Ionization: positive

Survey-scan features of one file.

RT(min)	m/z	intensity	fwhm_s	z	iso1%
3.05	111.980	3.1e1	4	-	-
3.06	298.100	7.5e1	3	-	-
3.09	158.004	1.0e2	42	-	-
3.11	186.958	6.4e1	21	-	-
3.13	392.148	1.5e2	4	-	-
3.15	117.089	5.2e1	5	-	-
3.15	379.066	3.8e1	3	-	-
3.15	349.111	4.6e1	4	-	-
3.15	379.071	4.2e1	3	-	-
3.15	342.173	3.5e1	3	-	-
3.20	111.982	3.4e1	3	-	-
3.24	158.083	6.9e1	3	-	-
3.28	307.176	3.0e1	5	-	-
3.29	307.169	3.7e1	3	-	-
3.31	130.968	8.2e1	47	-	-
3.31	333.147	3.4e1	3	-	-
3.32	186.957	4.9e1	5	-	-
3.33	283.177	5.5e1	2	-	-
3.35	907.279	9.8e1	3	-	-
3.35	550.044	5.1e1	4	-	-
3.36	381.142	1.7e2	2	-	-
3.36	254.108	1.7e2	2	-	-
3.36	498.168	1.5e2	3	1	34
3.36	184.117	1.2e2	3	-	-
3.36	494.118	1.1e2	3	-	-
3.36	753.089	4.9e1	2	-	-
3.36	204.124	3.7e1	3	-	-
3.36	438.124	3.2e1	4	-	-
3.36	234.097	3.1e1	3	-	-
3.37	393.070	8.4e1	4	-	-
3.37	203.132	7.8e1	3	-	-
3.37	449.067	7.3e1	2	1	36
3.37	401.099	6.0e1	2	-	-
3.37	368.107	5.8e1	4	-	-
3.37	737.223	4.9e1	2	-	-
3.37	424.039	3.0e1	3	-	-
3.37	209.059	8.0e1	3	-	-
3.37	871.111	5.8e1	4	-	-
3.37	189.052	4.7e1	3	-	-
3.37	352.092	4.2e1	4	-	-
3.38	259.122	6.1e1	5	-	-
3.43	225.077	1.4e2	2	-	-
3.43	440.041	1.3e2	4	-	-
3.43	411.088	6.9e1	3	-	-
3.43	404.160	6.4e1	3	-	-
3.47	903.281	1.7e2	3	1	49
3.48	111.021	4.6e1	33	-	-
3.52	186.959	5.8e1	29	-	-
3.53	369.119	6.7e1	8	-	-
3.56	757.229	9.6e1	3	-	-
3.56	128.953	7.9e1	37	-	-
3.59	611.159	3.6e1	4	-	-
3.59	327.205	4.8e1	2	-	-
3.59	154.988	3.4e1	5	-	-
3.61	141.960	8.0e1	42	-	-
3.62	277.165	4.2e1	3	-	-
3.68	102.014	4.6e1	28	-	-
3.69	369.117	1.0e2	4	-	-
3.69	154.987	3.0e1	6	-	-
3.70	125.024	6.7e1	3	-	-
3.74	648.086	8.5e1	3	-	-
3.74	1535.382	4.8e1	2	-	-
3.74	835.157	4.7e1	4	-	-
3.74	765.201	4.6e1	4	-	-
3.74	441.153	4.6e1	4	-	-
3.74	405.218	3.2e1	3	-	-
3.74	423.135	3.1e1	5	-	-
3.75	422.140	1.3e2	3	-	-
3.75	649.086	7.6e1	3	-	-
3.75	385.053	6.1e1	2	-	-
3.75	311.076	3.3e1	3	-	-
3.80	158.963	1.7e2	28	-	-
3.83	425.084	1.4e2	3	1	25
3.83	549.182	7.3e1	2	-	-
3.83	414.084	7.2e1	2	-	-
3.83	797.222	5.6e1	3	-	-
3.83	325.117	5.4e1	3	-	-
3.83	432.188	5.3e1	3	-	-
3.83	328.031	4.0e1	3	-	-
3.83	531.169	3.6e1	3	-	-
3.84	409.111	1.3e2	3	-	-
3.84	673.126	1.3e2	3	-	-
3.84	175.041	1.1e2	3	-	-
3.84	487.056	1.1e2	3	-	-
3.84	800.213	9.1e1	2	1	54
3.84	378.026	8.0e1	2	-	-
3.84	418.173	7.2e1	3	-	-
3.84	373.121	5.6e1	4	-	-
3.84	608.647	5.3e1	2	-	-
3.84	599.164	4.8e1	2	-	-
3.84	448.048	4.7e1	3	-	-
3.84	993.264	4.6e1	4	1	65
3.84	811.196	4.2e1	4	-	-
3.84	603.109	4.1e1	2	-	-
3.85	174.971	6.6e1	4	-	-
3.85	233.085	6.6e1	3	-	-
3.85	410.109	3.0e1	3	-	-
3.86	154.988	3.1e1	5	-	-
3.87	595.168	1.3e2	3	-	-
3.87	381.110	4.5e1	4	-	-
3.88	533.000	1.7e2	3	-	-
3.88	452.036	7.2e1	3	-	-
3.88	535.000	6.0e1	3	-	-
3.88	383.123	5.5e1	3	-	-
3.88	308.116	4.7e1	3	-	-
3.88	415.120	3.7e1	2	-	-
3.88	919.142	3.3e1	4	-	-
3.88	479.076	3.0e1	3	-	-
3.89	877.201	7.0e1	3	-	-
3.89	319.145	6.5e1	3	-	-
3.89	269.057	5.2e1	3	-	-
3.89	403.120	4.8e1	4	-	-
3.89	380.104	3.4e1	3	-	-
3.89	177.077	3.0e1	3	-	-
3.92	452.118	5.0e1	2	-	-
3.96	741.238	4.6e1	3	1	46
3.97	411.089	1.1e2	4	-	-
3.97	433.114	1.0e2	3	-	-
3.97	208.071	9.2e1	4	-	-
3.97	795.232	7.8e1	2	-	-
3.97	432.180	6.7e1	4	-	-
3.98	425.089	1.4e2	4	-	-
3.98	441.050	1.2e2	2	-	-
3.98	418.172	1.1e2	3	-	-
3.98	810.136	1.1e2	3	-	-
3.98	812.158	5.5e1	3	-	-
3.98	1197.271	4.7e1	2	-	-
3.98	333.038	3.4e1	3	-	-
3.99	341.136	8.5e1	2	-	-
3.99	781.190	3.2e1	4	-	-
4.00	225.151	5.1e1	4	-	-
4.00	530.217	3.4e1	2	-	-
4.00	189.126	3.1e1	6	-	-
4.01	149.098	5.3e1	3	-	-
4.01	163.112	3.9e1	3	-	-
4.01	143.040	3.0e1	44	-	-
4.02	418.242	6.2e1	3	-	-
4.03	355.119	4.7e1	5	-	-
4.03	373.128	3.9e1	3	-	-
4.06	111.983	3.1e1	11	-	-
4.10	141.961	7.8e1	34	-	-
4.12	111.020	5.5e1	37	-	-
4.17	218.105	1.5e2	3	-	-
4.17	173.104	6.4e1	3	-	-
4.17	1346.368	4.1e1	4	1	51
4.18	200.093	7.8e1	3	-	-
4.18	104.036	5.9e1	3	-	-
4.18	489.123	3.5e1	3	-	-
4.19	218.102	1.0e2	4	1	23
4.19	326.061	4.3e1	4	-	-
4.19	193.050	1.2e2	3	-	-
4.20	325.058	6.1e1	3	-	-
4.20	102.016	4.5e1	8	-	-
4.22	476.309	4.3e1	3	-	-
4.25	648.078	5.0e1	3	1	48
4.26	648.090	6.6e1	4	-	-
4.27	231.052	8.0e1	4	-	-
4.28	127.039	9.0e1	3	-	-
4.28	698.174	5.0e1	3	-	-
4.28	376.046	5.0e1	3	-	-
4.28	345.113	3.7e1	4	-	-
4.30	449.108	1.3e2	3	-	-
4.34	235.623	7.1e1	2	-	-
4.35	741.226	5.2e1	5	-	-
4.36	575.179	1.2e2	3	1	28
4.36	102.015	5.0e1	26	-	-
4.37	158.004	1.1e2	91	-	-
4.39	520.336	3.2e1	4	-	-
4.40	443.298	1.3e2	3	1	29
4.43	741.223	4.6e1	4	-	-
4.44	512.208	7.2e1	3	1	34
4.46	455.035	5.0e1	4	-	-
4.46	536.003	4.6e1	3	-	-
4.46	206.052	1.0e2	3	-	-
4.46	421.020	9.9e1	4	-	-
4.46	452.036	9.2e1	3	-	-
4.46	877.200	8.8e1	3	1	38
4.46	177.052	6.9e1	3	-	-
4.46	479.082	6.8e1	4	1	27
4.46	239.065	5.5e1	5	-	-
4.46	118.032	4.9e1	3	-	-
4.46	535.000	4.9e1	4	-	-
4.46	453.039	4.7e1	2	-	-
4.46	398.114	4.7e1	3	-	-
4.47	205.044	1.1e2	4	-	-
4.47	421.016	9.7e1	4	-	-
4.47	558.196	9.2e1	3	-	-
4.47	240.075	4.3e1	3	-	-
4.47	533.002	3.6e1	3	-	-
4.49	431.119	3.6e1	5	-	-
4.51	154.991	4.1e1	21	-	-
4.56	225.149	1.3e2	2	1	16
4.56	440.115	1.3e2	4	-	-
4.56	165.129	6.2e1	3	-	-
4.60	287.054	5.2e1	5	-	-
4.60	569.087	3.6e1	5	-	-
4.60	601.155	3.3e1	5	-	-
4.61	528.061	1.2e2	3	1	44
4.61	632.085	1.2e2	3	-	-
4.61	674.124	9.1e1	4	-	-
